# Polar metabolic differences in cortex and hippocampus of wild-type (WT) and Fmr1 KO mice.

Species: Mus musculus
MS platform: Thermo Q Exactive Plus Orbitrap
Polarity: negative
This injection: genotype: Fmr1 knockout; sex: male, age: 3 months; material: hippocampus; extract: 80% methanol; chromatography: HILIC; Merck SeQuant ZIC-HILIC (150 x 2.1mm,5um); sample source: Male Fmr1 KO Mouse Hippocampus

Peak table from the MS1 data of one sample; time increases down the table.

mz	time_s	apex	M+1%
116.024	292	9.2e4	-
114.018	292	8.7e4	-
161.082	292	8.6e4	-
228.089	292	8.0e4	-
212.094	292	8.0e4	-
108.055	292	7.0e4	-
158.046	292	6.8e4	-
196.062	292	6.6e4	-
167.016	292	6.0e4	-
237.089	292	5.9e4	-
162.078	292	5.8e4	-
188.093	292	5.4e4	-
94.029	292	5.2e4	-
79.956	292	5.0e4	-
169.051	292	4.8e4	-
227.105	292	4.7e4	-
230.104	292	4.5e4	-
242.104	292	4.4e4	-
224.094	292	4.3e4	-
243.100	292	4.1e4	-
232.084	292	4.1e4	-
255.100	292	4.1e4	-
205.072	292	4.1e4	-
179.016	292	4.0e4	-
159.030	292	4.0e4	-
241.084	292	3.5e4	-
226.073	292	3.4e4	-
251.105	292	3.2e4	-
105.045	294	2.8e5	-
90.008	294	2.4e5	-
122.035	294	2.1e5	-
150.066	294	2.0e5	-
509.114	294	1.6e5	20
172.062	294	1.3e5	-
177.077	294	1.2e5	-
110.023	294	1.1e5	-
305.037	294	1.1e5	-
190.072	294	9.3e4	-
200.056	294	8.2e4	-
96.055	294	7.9e4	-
84.950	294	7.4e4	-
135.055	294	7.3e4	-
214.073	294	6.6e4	-
203.093	294	6.2e4	-
158.071	294	5.9e4	-
178.009	294	5.7e4	-
555.238	294	5.5e4	34
191.093	294	5.1e4	-
169.061	294	4.3e4	-
112.039	294	3.6e4	-
199.062	294	3.3e4	-
97.039	294	3.3e4	-
201.088	294	3.2e4	-
281.018	294	5.2e4	11
430.123	294	3.5e4	25
306.058	295	3.2e5	10
82.953	295	2.0e5	-
494.122	295	1.4e5	-
147.044	295	1.3e5	-
135.044	295	1.2e5	-
327.024	295	9.3e4	-
163.039	295	8.0e4	-
426.124	295	7.2e4	-
119.060	295	5.7e4	-
433.106	295	5.1e4	-
166.010	295	5.1e4	-
175.011	295	4.6e4	-
475.114	295	4.3e4	-
432.107	295	3.8e4	-
166.011	295	3.7e4	-
454.150	295	9.2e4	-
531.097	295	7.1e4	19
196.028	296	2.3e5	-
481.194	296	7.9e4	-
185.056	296	4.6e4	-
591.106	296	3.2e4	-
231.044	297	6.2e4	-
121.028	298	3.2e5	-
179.016	298	7.4e4	-
111.015	298	4.8e4	-
152.034	298	4.5e4	-
124.039	298	3.9e4	-
122.024	298	3.8e4	-
145.086	298	3.8e4	-
381.006	298	3.6e4	-
525.088	298	3.2e4	-
90.026	299	3.0e5	-
146.081	299	1.9e5	-
281.036	299	1.7e5	-
488.136	299	1.3e5	-
422.088	299	1.2e5	25
425.014	299	8.6e4	-
178.009	299	7.8e4	-
245.078	299	5.3e4	-
111.023	299	5.3e4	-
178.024	301	5.3e4	-
283.042	301	3.5e4	-
84.008	301	3.3e4	-
108.038	301	3.2e4	-
279.068	302	5.6e4	13
